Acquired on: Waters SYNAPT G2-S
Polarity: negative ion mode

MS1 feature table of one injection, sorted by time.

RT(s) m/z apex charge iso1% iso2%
378 293.147 2.2e3 - - -
378 473.195 2.0e3 - - -
383 690.301 1.7e5 - - -
383 433.200 1.4e5 1 20 -
383 327.141 5.1e4 - - -
383 273.168 4.1e4 1 13 -
383 191.107 4.0e4 - - -
383 235.095 3.0e4 - - -
383 455.182 1.8e4 1 20 -
383 525.260 1.5e4 1 30 -
383 213.112 1.4e4 - - -
383 331.171 9.3e3 - - -
383 169.122 6.6e3 - - -
383 544.277 5.8e3 - - -
383 183.102 4.7e3 - - -
383 361.145 4.6e3 - - -
383 522.226 3.7e3 - - -
383 271.118 3.5e3 - - -
383 525.224 2.3e3 - - -
383 241.142 2.3e3 - - -
383 362.156 2.2e3 - - -
383 555.234 2.1e3 - - -
387 352.081 2.3e5 1 15 -
387 272.126 1.1e5 - - -
387 481.236 3.3e4 1 27 -
387 523.245 3.2e4 1 32 -
387 462.169 2.9e4 1 24 -
387 479.220 2.3e4 1 29 -
387 319.136 1.1e4 - - -
387 512.250 8.4e3 - - -
387 283.164 8.2e3 - - -
387 299.182 7.9e3 - - -
387 469.163 5.6e3 - - -
387 155.107 5.2e3 - - -
387 471.215 4.3e3 - - -
387 255.158 3.2e3 - - -
387 145.061 2.4e3 - - -
387 293.135 2.4e3 - - -
387 369.223 2.3e3 - - -
387 348.180 2.1e3 - - -
387 405.170 2.1e3 - - -
392 269.136 1.0e4 - - -
392 511.282 8.1e3 - - -
392 463.246 7.5e3 - - -
392 290.139 5.5e3 - - -
392 193.089 4.8e3 - - -
392 377.212 4.5e3 - - -
392 627.327 2.9e3 1 41 -
392 549.222 2.3e3 - - -
392 449.268 2.1e3 - - -
395 329.157 4.7e4 1 15 -
395 413.194 3.5e4 1 22 -
395 629.341 3.2e4 - - -
395 527.204 2.6e4 - - -
395 369.169 2.1e4 1 25 7
395 442.183 1.5e4 1 34 -
395 429.170 1.4e4 - - -
395 528.251 1.3e4 - - -
395 461.210 7.5e3 - - -
395 640.321 6.5e3 - - -
395 423.159 5.7e3 - - -
395 417.170 5.4e3 - - -
395 403.191 4.5e3 - - -
395 229.143 4.1e3 - - -
395 477.204 3.5e3 - - -
395 281.172 3.4e3 - - -
395 162.022 3.1e3 - - -
395 283.153 2.5e3 - - -
395 211.133 2.3e3 - - -
395 496.264 2.2e3 - - -
395 485.229 2.2e3 - - -
395 328.118 2.2e3 - - -
395 255.121 2.2e3 - - -
395 451.152 2.1e3 - - -
395 279.119 1.9e3 - - -
400 505.257 9.1e4 1 23 -
400 467.185 3.3e4 - - -
400 511.246 2.5e4 - - -
400 411.197 2.2e4 1 26 -
400 435.217 1.8e4 1 21 -
400 527.240 1.3e4 - - -
400 483.251 1.3e4 1 31 7
400 413.175 8.0e3 1 19 -
400 295.163 7.7e3 - - -
400 215.128 7.6e3 - - -
400 391.191 7.2e3 - - -
400 225.112 6.5e3 - - -
400 231.049 6.2e3 - - -
400 379.208 3.1e3 - - -
400 479.183 2.8e3 - - -
400 488.185 2.5e3 - - -
400 371.239 2.4e3 - - -
400 530.287 2.3e3 - - -
400 247.094 2.1e3 - - -
403 543.199 1.3e5 - - -
403 526.239 1.5e4 - - -
403 341.120 1.4e4 - - -
403 565.292 1.3e4 1 30 -
403 465.242 1.2e4 1 23 -
403 441.170 1.1e4 - - -
